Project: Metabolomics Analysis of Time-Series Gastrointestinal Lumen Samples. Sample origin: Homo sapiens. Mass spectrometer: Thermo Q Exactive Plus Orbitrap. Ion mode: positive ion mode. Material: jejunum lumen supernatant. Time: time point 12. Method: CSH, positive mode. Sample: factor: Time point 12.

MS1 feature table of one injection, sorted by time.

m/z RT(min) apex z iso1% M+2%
517.3466 4.17 4.2e5 1 41 -
604.4517 4.17 4.1e5 1 44 -
618.4677 4.17 4.0e5 1 39 -
562.4049 4.17 3.7e5 1 39 -
716.5258 4.17 3.0e5 1 53 -
778.5419 4.17 8.2e5 1 42 21
729.5812 4.17 6.9e5 1 59 14
734.5366 4.17 5.6e5 1 40 -
756.5183 4.17 4.3e5 1 36 -
694.5435 4.17 3.6e5 1 42 -
742.5415 4.17 1.9e5 1 62 -
824.5034 4.17 1.5e5 1 49 -
214.0641 4.18 1.4e5 - - -
757.6118 4.18 1.3e5 - - -
198.1958 4.18 1.2e5 - - -
776.2349 4.20 1.4e5 - - -
142.0044 4.21 3.6e5 - - -
675.5464 4.21 2.0e5 - - -
777.2355 4.21 1.3e5 1 73 -
425.3408 4.21 1.3e5 - - -
135.1021 4.24 6.8e5 - - -
214.1488 4.24 6.5e5 - - -
728.5258 4.24 5.1e5 1 51 -
430.9154 4.24 3.9e5 - - -
187.0583 4.24 2.2e5 - - -
318.2418 4.24 2.1e5 - - -
225.2102 4.24 2.0e5 - - -
214.1097 4.25 2.9e5 - - -
472.9040 4.25 1.9e5 - - -
213.2289 4.25 1.5e5 - - -
214.9573 4.25 1.4e5 - - -
807.5614 4.26 4.8e5 1 32 -
217.1059 4.26 1.4e5 - - -
712.5540 4.27 4.7e5 1 42 -
729.5809 4.28 1.8e5 1 47 -
239.2256 4.29 1.3e5 - - -
139.1236 4.30 6.8e5 - - -
449.3393 4.30 2.7e5 - - -
790.5628 4.30 2.0e5 1 72 -
337.2751 4.30 1.4e5 - - -
339.2910 4.30 1.4e5 - - -
196.1806 4.30 1.6e5 - - -
198.1968 4.30 1.2e5 - - -
135.1021 4.32 7.2e5 - - -
214.0317 4.32 6.4e5 - - -
196.1622 4.32 1.6e5 - - -
678.5098 4.33 6.5e5 1 44 8
214.1505 4.33 4.8e5 - - -
214.1131 4.33 1.7e5 - - -
778.5416 4.34 1.0e6 1 45 -
366.3746 4.34 4.7e5 1 33 -
480.3965 4.34 1.8e5 - - -
832.5729 4.34 1.8e5 1 53 -
457.3905 4.34 9.0e5 1 37 -
530.4799 4.34 4.9e5 1 30 -
615.3482 4.34 4.3e5 1 32 -
537.3316 4.34 3.9e5 1 36 30
125.1079 4.34 3.5e5 - - -
466.3005 4.34 3.5e5 - - -
236.1685 4.34 2.9e5 - - -
765.5843 4.34 2.6e5 - - -
599.5064 4.34 2.4e5 1 44 -
350.2556 4.34 2.3e5 1 18 -
876.5640 4.34 2.2e5 - - -
225.1969 4.34 2.0e5 - - -
609.3318 4.34 1.7e5 - - -
710.4944 4.34 1.7e5 - - -
677.3193 4.34 1.6e5 - - -
770.5399 4.34 1.4e5 - - -
302.1420 4.34 1.3e5 - - -
120.0917 4.34 1.2e5 - - -
806.5584 4.35 1.0e6 1 47 -
447.3486 4.35 6.3e5 - - -
748.5571 4.35 6.0e5 1 47 26
869.6520 4.35 5.4e5 1 55 19
802.5393 4.35 2.4e5 - - -
472.4743 4.35 2.3e5 - - -
494.4135 4.35 2.0e5 - - -
294.2442 4.35 1.7e5 - - -
516.4643 4.35 1.6e5 - - -
881.5191 4.35 1.6e5 - - -
751.3230 4.35 1.3e5 - - -
301.1958 4.36 1.9e5 - - -
214.0646 4.36 1.5e5 - - -
131.1629 4.37 6.0e5 - - -
429.3744 4.37 4.2e5 1 31 -
766.5420 4.37 3.8e5 1 48 -
548.4697 4.37 2.0e5 - - -
925.7527 4.37 1.7e5 - - -
422.3283 4.37 1.4e5 - - -
214.1474 4.38 6.4e5 - - -
187.0624 4.38 3.4e5 - - -
534.4537 4.38 2.7e5 - - -
213.2283 4.38 1.6e5 - - -
450.3606 4.38 1.6e5 - - -
214.9581 4.38 1.5e5 - - -
472.4382 4.39 5.1e5 1 34 -
214.1062 4.39 4.8e5 - - -
469.3671 4.39 4.6e5 1 37 -
216.9236 4.39 3.7e5 - - -
214.0714 4.39 2.9e5 - - -
278.8945 4.39 1.6e5 - - -
528.5006 4.39 1.5e5 - - -
826.5386 4.39 1.2e5 - - -
435.3962 4.40 4.4e5 1 24 -
449.3617 4.40 3.1e5 - - -
427.3801 4.40 3.0e5 1 39 -
444.4069 4.40 2.7e5 1 34 -
226.2178 4.40 2.7e5 - - -
420.8867 4.40 2.1e5 - - -
514.4854 4.40 1.9e5 - - -
390.3382 4.40 5.7e5 1 33 -
442.3559 4.40 2.1e5 1 36 -
356.9109 4.41 2.3e5 - - -
431.3539 4.41 1.8e5 1 41 -
575.5061 4.42 1.5e5 - - -
142.0043 4.43 3.9e5 - - -
352.8992 4.43 1.8e5 - - -
726.5075 4.43 1.3e5 - - -
225.2102 4.44 1.8e5 - - -
214.1508 4.45 4.8e5 - - -
736.5523 4.45 1.9e5 1 64 -
794.5326 4.45 1.5e5 - - -
198.1970 4.45 1.5e5 - - -
414.3023 4.45 1.3e5 - - -
776.5239 4.45 2.8e5 1 46 -
808.5735 4.45 2.4e5 1 59 -
448.3522 4.45 2.2e5 - - -
758.5341 4.45 1.7e5 - - -
759.6277 4.45 1.3e5 1 38 -
196.1814 4.46 2.0e5 - - -
472.9040 4.46 1.7e5 - - -
214.1019 4.47 9.3e5 - - -
469.3308 4.47 4.8e5 1 33 -
415.2742 4.47 2.0e5 - - -
200.1928 4.47 1.7e5 - - -
424.8985 4.47 1.4e5 - - -
429.2419 4.48 5.3e5 1 30 -
188.0549 4.48 3.0e5 - - -
294.9401 4.48 1.7e5 - - -
774.5665 4.48 3.6e5 1 42 -
218.9207 4.48 1.3e5 - - -
466.8872 4.48 1.3e5 - - -
336.2522 4.49 1.5e5 - - -
462.1485 4.51 5.0e5 1 35 23
135.1021 4.52 5.6e5 - - -
153.1392 4.52 1.6e5 - - -
688.5538 4.53 4.5e5 1 58 25
798.5679 4.53 1.4e5 1 71 -
802.5394 4.54 7.0e5 - - -
742.5413 4.54 5.7e5 1 35 8
820.5110 4.54 5.4e5 1 51 -
830.5740 4.54 4.1e5 1 52 30
220.9352 4.54 2.2e5 - - -
449.3395 4.54 2.1e5 1 40 -
870.5277 4.54 1.9e5 1 23 -
182.6321 4.54 1.6e5 - - -
182.6370 4.54 1.2e5 - - -
214.0373 4.55 3.4e5 - - -
809.5771 4.57 4.2e5 1 33 -
122.0968 4.57 1.3e5 - - -
450.3596 4.57 1.2e5 - - -
758.5325 4.58 4.5e5 1 74 -
214.1096 4.58 3.0e5 - - -
826.5216 4.58 1.8e5 1 51 -
736.5522 4.58 9.9e5 1 47 15
792.5573 4.58 6.4e5 1 66 -
696.5592 4.58 5.8e5 1 52 16
759.6273 4.58 3.3e5 1 54 -
414.3019 4.58 2.8e5 1 33 -
801.6743 4.58 1.4e5 - - -
815.6903 4.58 1.4e5 - - -
214.1460 4.59 7.1e5 - - -
576.4686 4.59 4.1e5 1 41 -
618.5151 4.59 2.4e5 - - -
359.3285 4.59 1.3e5 - - -
531.4102 4.60 7.2e5 1 41 -
131.1629 4.60 5.9e5 - - -
553.3923 4.60 5.8e5 1 34 -
632.5314 4.60 2.1e5 - - -
589.4634 4.60 1.4e5 - - -
561.3973 4.61 2.2e5 - - -
196.1808 4.61 1.7e5 - - -
692.5255 4.62 2.5e5 1 44 -
172.2067 4.62 1.8e5 - - -
846.5270 4.62 1.0e6 1 52 16
214.0310 4.62 5.3e5 - - -
189.1357 4.62 3.9e5 - - -
212.0753 4.62 3.0e5 - - -
794.5126 4.62 2.8e5 1 43 -
836.4989 4.62 2.4e5 1 60 23
914.5168 4.62 2.1e5 - - -
189.1412 4.62 2.1e5 - - -
779.0402 4.62 1.8e5 1 66 -
196.1599 4.62 1.8e5 - - -
814.6099 4.62 1.4e5 - - -
198.1776 4.63 2.8e5 - - -
189.3867 4.63 1.8e5 - - -
138.1283 4.63 1.5e5 - - -
800.5922 4.63 1.2e5 - - -
